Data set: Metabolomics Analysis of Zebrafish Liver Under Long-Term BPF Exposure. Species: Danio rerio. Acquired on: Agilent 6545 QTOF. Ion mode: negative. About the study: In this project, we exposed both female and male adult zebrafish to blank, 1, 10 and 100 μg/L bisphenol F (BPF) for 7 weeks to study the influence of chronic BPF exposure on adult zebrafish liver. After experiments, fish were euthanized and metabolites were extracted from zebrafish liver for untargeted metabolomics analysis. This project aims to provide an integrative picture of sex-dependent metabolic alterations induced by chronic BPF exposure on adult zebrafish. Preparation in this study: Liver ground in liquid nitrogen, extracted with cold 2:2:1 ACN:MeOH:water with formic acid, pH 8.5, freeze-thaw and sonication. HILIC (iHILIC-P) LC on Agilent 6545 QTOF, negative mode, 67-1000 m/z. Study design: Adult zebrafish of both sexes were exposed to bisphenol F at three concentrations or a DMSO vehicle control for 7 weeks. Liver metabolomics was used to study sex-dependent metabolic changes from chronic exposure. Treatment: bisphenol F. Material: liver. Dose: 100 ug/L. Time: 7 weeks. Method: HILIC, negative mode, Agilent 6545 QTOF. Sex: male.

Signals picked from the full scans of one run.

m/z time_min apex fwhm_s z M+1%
119.0 0.44 1.2e4 10 - -
116.9 0.63 1.5e3 17 - -
84.0 0.63 6.9e2 26 - -
143.1 0.64 5.2e2 18 - -
95.0 0.69 1.0e4 70 - -
171.0 0.71 5.3e2 14 - -
115.1 0.73 6.1e2 34 - -
173.0 0.74 1.6e3 15 - -
104.0 0.74 6.9e2 18 - -
96.0 0.74 5.9e2 32 - -
250.0 0.76 7.9e2 25 - -
208.9 0.77 5.2e2 14 - -
101.1 0.77 4.6e2 25 - -
166.1 0.79 2.7e3 19 - -
336.9 0.79 5.4e2 14 - -
169.1 0.81 6.5e2 14 - -
83.0 0.81 6.0e2 16 - -
272.9 0.81 4.8e2 14 - -
249.0 0.84 5.2e4 27 - -
865.5 0.89 1.6e5 5 1 45
509.3 0.89 8.7e4 5 1 23
489.3 0.89 2.5e3 6 1 29
484.3 0.89 2.4e3 5 1 23
507.3 0.89 1.1e3 5 - -
337.2 0.89 9.0e2 8 - -
534.3 0.89 7.9e2 5 - -
525.3 0.89 6.8e2 7 - -
495.3 0.89 6.8e2 5 - -
311.2 0.91 1.7e4 6 1 15
325.2 0.91 1.5e4 6 1 15
328.2 0.91 1.3e4 3 - -
339.2 0.91 8.7e3 6 1 20
265.1 0.91 3.0e3 7 1 15
473.3 0.91 2.4e3 7 1 24
590.4 0.91 1.6e3 6 1 59
315.1 0.91 1.2e3 6 - -
747.5 0.91 1.1e3 6 - -
773.5 0.91 7.2e2 5 - -
381.3 0.91 5.2e2 4 - -
281.3 0.92 4.5e4 3 1 31
297.2 0.92 4.8e3 7 - -
370.0 0.92 1.4e3 8 - -
434.2 0.92 1.0e3 6 - -
388.2 0.92 9.3e2 6 - -
719.5 0.92 7.5e2 6 - -
360.2 0.92 4.8e2 10 - -
390.3 0.92 4.5e2 6 - -
481.3 0.92 4.5e2 5 - -
327.2 0.94 2.5e5 6 1 18
283.3 0.94 8.9e4 3 1 14
605.4 0.94 1.1e4 6 1 30
229.1 0.94 4.6e3 7 1 12
309.3 0.94 4.5e3 4 1 21
253.2 0.94 4.2e3 3 1 27
362.2 0.94 2.2e3 7 1 22
349.3 0.94 1.7e3 7 - -
337.3 0.94 1.6e3 6 1 24
331.3 0.94 1.3e3 6 - -
499.3 0.94 1.1e3 4 1 42
860.5 0.94 8.4e2 6 1 73
386.2 0.94 8.3e2 6 - -
332.2 0.94 7.7e2 7 - -
408.2 0.94 6.7e2 6 - -
321.2 0.94 6.0e2 7 - -
357.3 0.94 5.7e2 6 - -
355.3 0.94 5.5e2 7 - -
524.3 0.94 5.4e2 7 - -
793.6 0.94 5.1e2 6 - -
255.2 0.96 2.4e5 6 1 10
279.2 0.96 1.1e5 6 1 12
281.3 0.96 1.1e5 4 1 13
885.6 0.96 4.0e4 5 1 36
301.2 0.96 3.8e4 6 1 14
883.5 0.96 3.7e4 5 1 37
834.5 0.96 2.9e4 5 1 39
806.5 0.96 2.4e4 5 1 38
303.2 0.96 1.3e4 7 1 17
881.5 0.96 1.2e4 5 1 41
857.5 0.96 4.2e3 5 1 44
855.5 0.96 2.4e3 5 1 54
832.5 0.96 2.3e3 6 1 52
909.6 0.96 1.9e3 6 1 43
907.5 0.96 1.8e3 6 1 54
307.3 0.96 1.5e3 7 - -
879.5 0.96 1.3e3 5 1 59
911.6 0.96 1.2e3 6 - -
820.5 0.96 1.0e3 5 - -
454.2 0.96 8.2e2 5 - -
905.5 0.96 7.4e2 5 - -
271.2 0.96 7.0e2 9 - -
862.6 0.96 6.2e2 4 - -
782.5 0.96 5.0e2 4 - -
325.2 0.96 4.8e2 4 - -
277.2 0.97 3.8e3 7 1 22
227.2 0.97 3.5e3 8 1 15
267.2 0.97 1.3e3 8 - -
241.2 0.97 1.2e3 9 - -
275.2 0.97 1.0e3 7 - -
555.3 0.97 9.5e2 7 - -
356.0 0.97 9.4e2 5 - -
621.4 0.97 7.5e2 8 - -
297.2 0.97 7.3e2 9 - -
299.3 0.97 6.6e2 7 - -
251.2 0.97 5.4e2 7 - -
293.2 0.99 7.6e4 5 1 12
654.3 0.99 6.1e3 5 1 22
355.1 0.99 2.6e3 6 1 18
513.3 0.99 2.1e3 6 1 32
626.3 0.99 1.3e3 5 - -
312.3 0.99 1.3e3 6 - -
236.1 0.99 9.1e2 4 - -
269.1 0.99 8.7e2 7 - -
221.2 0.99 6.0e2 8 - -
125.9 0.99 4.6e2 23 - -
515.3 1.01 1.0e5 6 1 20
429.4 1.01 2.4e4 5 1 24
697.3 1.01 2.2e3 5 1 35
445.4 1.01 7.9e2 4 - -
328.3 1.01 7.6e2 4 - -
536.5 1.01 7.0e2 4 - -
501.3 1.01 6.9e2 7 - -
267.2 1.01 6.9e2 10 - -
790.5 1.02 1.0e4 6 1 38
788.5 1.02 7.0e3 6 1 37
336.3 1.02 7.0e3 3 1 22
786.5 1.02 4.9e3 6 1 42
746.5 1.02 2.3e3 8 - -
346.1 1.02 1.5e3 7 1 23
199.2 1.02 1.3e3 8 - -
776.5 1.02 7.9e2 7 1 49
760.5 1.02 7.9e2 7 1 45
748.5 1.02 7.0e2 10 - -
772.5 1.02 6.2e2 8 - -
538.3 1.02 4.9e2 6 - -
87.0 1.02 4.3e2 19 - -
762.5 1.04 4.2e4 6 1 35
736.5 1.04 5.0e3 7 1 38
738.5 1.04 1.6e3 7 1 40
205.2 1.04 4.6e2 5 - -
774.5 1.04 4.2e2 13 - -
384.2 1.04 4.2e2 6 - -
938.6 1.06 4.7e3 7 1 54
960.6 1.06 1.9e3 8 1 63
920.6 1.06 1.3e3 8 1 52
239.1 1.06 1.2e3 7 - -
248.1 1.06 1.0e3 7 - -
912.6 1.06 4.9e2 6 - -
866.6 1.07 3.2e5 7 1 45
892.6 1.07 3.5e4 7 1 39
850.6 1.07 2.2e4 7 1 39
890.6 1.07 1.5e4 7 1 43
157.1 1.07 1.3e4 6 1 7
852.6 1.07 9.3e3 7 1 34
880.6 1.07 3.7e3 7 1 43
912.5 1.07 3.3e3 7 1 47
876.6 1.07 2.0e3 7 1 60
792.5 1.07 1.9e3 10 1 29
878.6 1.07 1.5e3 7 1 46
914.6 1.07 1.3e3 8 1 43
888.5 1.07 1.1e3 8 1 54
874.6 1.07 1.0e3 8 1 66
245.0 1.07 7.8e2 16 - -
934.6 1.07 7.4e2 8 1 49
545.3 1.07 6.5e2 7 - -
828.6 1.07 6.4e2 9 1 52
932.6 1.07 5.5e2 8 1 62
838.5 1.07 4.7e2 16 1 54
918.6 1.07 4.5e2 6 - -
840.5 1.09 4.7e4 7 1 35
820.6 1.09 3.7e4 7 1 34
818.6 1.09 2.7e4 7 1 35
171.1 1.09 5.2e3 7 1 10
864.5 1.09 5.1e3 8 1 46
844.6 1.09 5.0e3 7 1 40
824.5 1.09 3.1e3 8 1 44
804.6 1.09 2.9e3 7 1 38
846.6 1.09 2.4e3 8 1 50
802.6 1.09 1.8e3 7 1 52
816.5 1.09 1.4e3 10 1 48
826.6 1.09 1.3e3 8 1 44
794.6 1.09 7.2e2 8 - -
834.6 1.09 5.8e2 7 - -
832.6 1.09 4.9e2 7 - -
848.6 1.11 1.0e3 9 1 44
531.3 1.12 9.1e5 9 1 27
529.3 1.12 4.6e3 14 1 28
143.1 1.12 2.6e3 9 - -
165.0 1.12 1.5e3 6 - -
183.0 1.12 6.9e2 14 - -
498.3 1.14 7.8e3 8 1 24
113.0 1.16 1.8e4 5 - -
69.0 1.16 2.7e3 5 - -
309.0 1.16 1.6e3 12 - -
279.0 1.17 5.2e3 12 - -
114.9 1.17 1.4e3 12 - -
220.1 1.17 5.8e2 8 - -
129.1 1.19 2.0e3 8 - -
185.0 1.19 1.3e3 10 - -
182.0 1.19 5.8e2 6 - -
333.1 1.19 4.7e2 4 - -
264.1 1.19 4.7e2 9 - -
763.6 1.21 3.9e3 8 1 44
129.1 1.21 1.0e3 7 - -
262.1 1.21 5.1e2 5 - -
87.0 1.21 4.6e2 6 - -
619.3 1.22 2.6e3 6 1 30
568.3 1.22 7.4e2 6 - -
290.1 1.22 5.7e2 7 - -
643.3 1.22 4.7e2 4 - -
650.4 1.24 1.7e3 5 - -
599.3 1.24 1.5e3 5 - -
237.1 1.24 1.1e3 11 - -
506.3 1.24 1.0e3 5 - -
597.3 1.24 8.7e2 5 - -
617.3 1.24 8.5e2 6 - -
568.3 1.24 6.6e2 4 1 42
612.4 1.24 5.5e2 4 - -
628.3 1.26 1.6e4 4 1 26
480.3 1.26 1.2e4 5 1 20
584.4 1.26 1.2e4 5 1 23
524.3 1.26 7.4e3 5 1 25
208.1 1.26 4.2e3 5 - -
547.3 1.26 2.7e3 6 1 21
115.1 1.26 1.9e3 4 - -
610.4 1.26 1.7e3 5 - -
612.3 1.26 1.1e3 5 - -
496.3 1.26 9.0e2 5 - -
352.3 1.26 6.8e2 11 - -
500.3 1.26 6.1e2 12 - -
556.3 1.27 2.5e5 4 1 20
242.0 1.27 2.4e4 4 1 10
582.3 1.27 2.2e4 4 1 21
452.3 1.27 1.7e4 4 1 18
540.3 1.27 1.4e4 4 1 23
580.3 1.27 9.9e3 4 - -
409.2 1.27 5.5e3 4 - -
478.3 1.27 3.4e3 5 - -
570.3 1.27 3.0e3 4 1 24
602.3 1.27 2.4e3 4 - -
566.3 1.27 1.8e3 4 - -
134.0 1.27 1.8e3 4 - -
476.3 1.27 1.4e3 4 - -
123.9 1.27 7.2e2 21 - -
514.3 1.29 1.9e4 4 1 24
91.0 1.29 1.6e4 44 1 5
103.0 1.29 5.4e3 5 - -
228.0 1.29 1.7e3 4 - -
101.1 1.29 1.5e3 4 - -
75.0 1.29 8.4e2 43 - -
125.9 1.29 4.9e2 22 - -
184.1 1.32 4.6e2 9 - -
169.1 1.34 9.7e2 12 - -
140.1 1.34 5.7e2 6 - -
89.0 1.34 5.4e2 12 - -
215.1 1.34 4.9e2 12 - -
84.0 1.36 1.5e3 16 - -
214.0 1.36 6.0e2 10 - -
208.9 1.37 4.5e2 16 - -
295.0 1.39 1.2e3 9 - -
705.3 1.40 1.3e3 11 1 39
105.9 1.40 4.5e2 17 - -
173.0 1.42 1.4e3 16 - -
560.9 1.42 5.2e2 23 - -
194.9 1.50 1.3e3 29 - -
208.1 1.54 8.7e2 7 - -
242.0 1.57 8.8e3 15 1 12
416.0 1.57 5.1e2 6 - -
75.0 1.57 4.5e2 13 - -
134.0 1.60 6.1e2 13 - -
157.1 1.62 5.1e2 33 - -
339.9 1.64 1.4e3 153 - -
337.9 1.65 3.5e3 131 - -
136.0 1.65 6.7e2 10 - -
150.0 1.65 4.5e2 101 - -
143.1 1.67 4.9e2 34 - -
325.2 1.69 1.2e3 15 - -
101.0 1.69 9.6e2 5 - -
213.1 1.69 7.0e2 7 - -
866.5 1.70 4.8e3 11 1 44
820.6 1.70 1.3e3 11 1 46
762.5 1.70 8.7e2 11 - -
818.5 1.70 7.6e2 12 1 60
258.9 1.70 6.8e2 14 - -
531.3 1.72 1.1e4 9 1 23
840.5 1.72 9.0e2 12 1 44
166.1 1.74 8.1e3 12 1 6
116.9 1.74 3.4e3 14 - -
311.2 1.74 1.6e3 14 1 18
850.6 1.74 6.0e2 12 1 45
238.1 1.74 5.3e2 8 - -
790.5 1.74 4.3e2 9 - -
339.2 1.75 6.0e2 13 - -
239.1 1.75 4.7e2 18 - -
249.0 1.77 1.2e5 18 1 1
228.0 1.77 2.7e3 7 - -
125.0 1.77 1.0e3 5 - -
101.0 1.77 8.6e2 10 - -
199.0 1.77 6.3e2 11 - -
256.2 1.77 4.7e2 31 - -
258.0 1.79 1.0e3 5 - -
97.0 1.79 8.5e2 13 - -
293.2 1.79 7.4e2 15 - -
763.6 1.79 7.0e2 8 1 45
297.2 1.79 7.0e2 18 - -
114.9 1.80 5.1e3 13 - -
113.0 1.80 2.2e3 13 - -
237.1 1.80 2.0e3 7 1 24
582.3 1.80 1.6e3 5 - -
183.0 1.80 1.4e3 18 - -
333.1 1.80 7.1e2 4 - -
547.3 1.82 1.1e4 5 1 25
584.4 1.82 2.9e3 4 - -
628.3 1.82 2.3e3 4 - -
242.2 1.82 7.3e2 4 - -
296.1 1.82 5.3e2 6 - -
381.2 1.82 4.6e2 10 - -
556.3 1.84 9.9e4 4 1 18
514.3 1.84 9.0e4 4 1 20
452.3 1.84 1.8e4 4 - -
480.3 1.84 1.0e4 4 1 20
619.3 1.84 7.5e3 4 - -
540.3 1.84 7.0e3 4 1 22
524.3 1.84 5.2e3 4 1 23
599.3 1.84 4.5e3 3 - -
129.0 1.84 2.9e3 4 - -
580.3 1.84 2.9e3 4 - -
409.2 1.84 2.4e3 4 - -
496.3 1.84 1.8e3 4 1 25
248.1 1.84 1.6e3 4 - -
568.3 1.84 1.4e3 4 - -
498.3 1.84 1.1e3 5 - -
517.3 1.84 8.7e2 3 - -
121.0 1.85 3.1e4 4 - -
91.0 1.85 1.3e4 114 1 6
117.1 1.85 5.7e3 4 - -
101.1 1.85 1.3e3 5 - -
215.0 1.85 9.7e2 5 - -
134.0 1.87 2.2e3 4 - -
280.1 1.87 1.5e3 6 - -
134.0 1.87 1.5e3 6 - -
465.3 1.89 6.4e2 5 - -
89.0 1.89 5.9e2 7 - -
75.0 1.92 7.5e2 105 - -
234.1 1.94 6.5e3 7 1 10
177.0 1.94 7.7e2 9 - -
157.1 1.94 5.9e2 15 - -
143.1 1.94 5.3e2 29 - -
145.0 1.95 2.7e4 7 1 5
127.0 1.95 3.2e3 8 - -
231.6 1.95 2.8e3 10 1 14
87.0 1.95 8.5e2 13 - -
232.1 1.95 7.8e2 9 - -
83.0 1.95 6.9e2 7 - -
408.0 1.95 5.9e2 7 - -
556.4 1.95 4.6e2 6 - -
77.0 1.97 7.2e2 120 - -
229.0 1.97 6.4e2 9 - -
464.1 1.97 4.9e2 12 - -
111.0 2.03 3.0e3 8 - -
498.3 2.05 2.9e3 10 1 28
83.0 2.05 1.2e3 16 - -
283.3 2.12 1.5e3 114 - -
157.1 2.12 6.0e2 44 - -
210.0 2.13 1.6e3 12 - -
194.9 2.13 1.5e3 33 - -
420.1 2.13 5.9e2 13 - -
85.0 2.13 4.8e2 22 - -
115.1 2.15 6.5e2 41 - -
224.5 2.15 5.3e2 12 - -
103.0 2.17 4.6e3 12 - -
185.0 2.17 8.1e2 12 - -
208.9 2.17 4.4e2 21 - -
111.0 2.22 2.2e3 8 - -
173.0 2.22 1.7e3 28 - -
537.2 2.22 4.9e2 16 - -
163.0 2.22 4.5e2 8 - -
73.0 2.23 5.4e2 5 - -
336.9 2.28 4.7e2 31 - -
115.1 2.33 6.0e2 12 - -
143.1 2.33 5.2e2 11 - -
579.1 2.33 4.2e2 6 - -
217.1 2.35 4.9e2 38 - -
195.0 2.37 1.3e3 11 - -
405.1 2.40 4.3e3 16 1 21
220.1 2.40 9.8e2 18 - -
357.1 2.45 3.6e3 18 1 20
178.0 2.45 1.0e3 13 - -
468.1 2.47 5.0e2 8 - -
236.0 2.50 7.5e2 14 - -
143.1 2.52 6.4e2 24 - -
87.0 2.52 5.1e2 62 - -
93.0 2.53 4.5e2 119 - -
104.0 2.57 2.2e3 36 - -
115.1 2.62 6.0e2 15 - -
117.0 2.63 1.4e3 15 - -
221.0 2.68 1.6e3 15 - -
166.0 2.73 9.0e3 14 1 5
263.0 2.73 2.9e3 14 1 12
343.1 2.73 9.0e2 18 - -
340.0 2.73 5.9e2 13 - -
